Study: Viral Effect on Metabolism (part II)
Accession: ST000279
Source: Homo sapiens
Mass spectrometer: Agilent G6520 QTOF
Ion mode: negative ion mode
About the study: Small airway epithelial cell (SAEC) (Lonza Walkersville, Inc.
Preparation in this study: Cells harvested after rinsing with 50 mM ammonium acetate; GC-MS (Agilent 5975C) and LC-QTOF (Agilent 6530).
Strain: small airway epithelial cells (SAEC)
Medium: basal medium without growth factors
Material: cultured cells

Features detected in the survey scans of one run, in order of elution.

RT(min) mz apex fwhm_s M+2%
3.60 354.247 2.8e3 11 -
3.60 149.045 2.3e3 36 -
3.60 87.010 1.5e3 27 -
3.60 315.111 1.3e3 10 -
3.61 337.243 2.7e3 8 -
3.61 299.257 2.6e3 19 -
3.61 881.517 2.0e3 17 -
3.61 870.551 1.4e3 9 -
3.61 318.126 1.3e3 20 -
3.65 321.213 2.8e3 18 -
3.65 286.270 2.0e3 13 -
3.66 344.151 3.1e3 19 -
3.66 171.102 2.4e3 31 -
3.66 251.094 2.4e3 14 -
3.66 869.555 2.1e3 13 -
3.66 365.265 1.6e3 28 -
3.66 235.045 1.4e3 16 -
3.66 308.188 1.4e3 15 -
3.68 131.034 3.3e3 36 -
3.68 843.538 2.8e3 16 -
3.68 625.378 2.3e3 14 -
3.70 303.231 2.2e3 13 -
3.70 90.028 1.3e3 30 -
3.71 283.030 3.5e3 46 -
3.71 508.297 1.7e3 12 -
3.71 422.324 1.6e3 16 -
3.71 403.302 1.6e3 15 -
3.73 855.500 2.3e3 17 -
3.73 107.035 2.0e3 29 -
3.73 125.019 1.7e3 26 -
3.73 817.521 1.5e3 16 -
3.75 547.169 2.2e3 38 -
3.75 1000.610 1.6e3 18 -
3.78 266.153 1.4e3 9 -
3.78 856.502 1.2e3 11 -
3.80 507.330 2.0e3 10 -
3.81 400.115 2.6e3 22 -
3.81 829.484 1.7e3 17 -
3.81 903.558 1.3e3 20 -
3.81 537.317 1.3e3 18 -
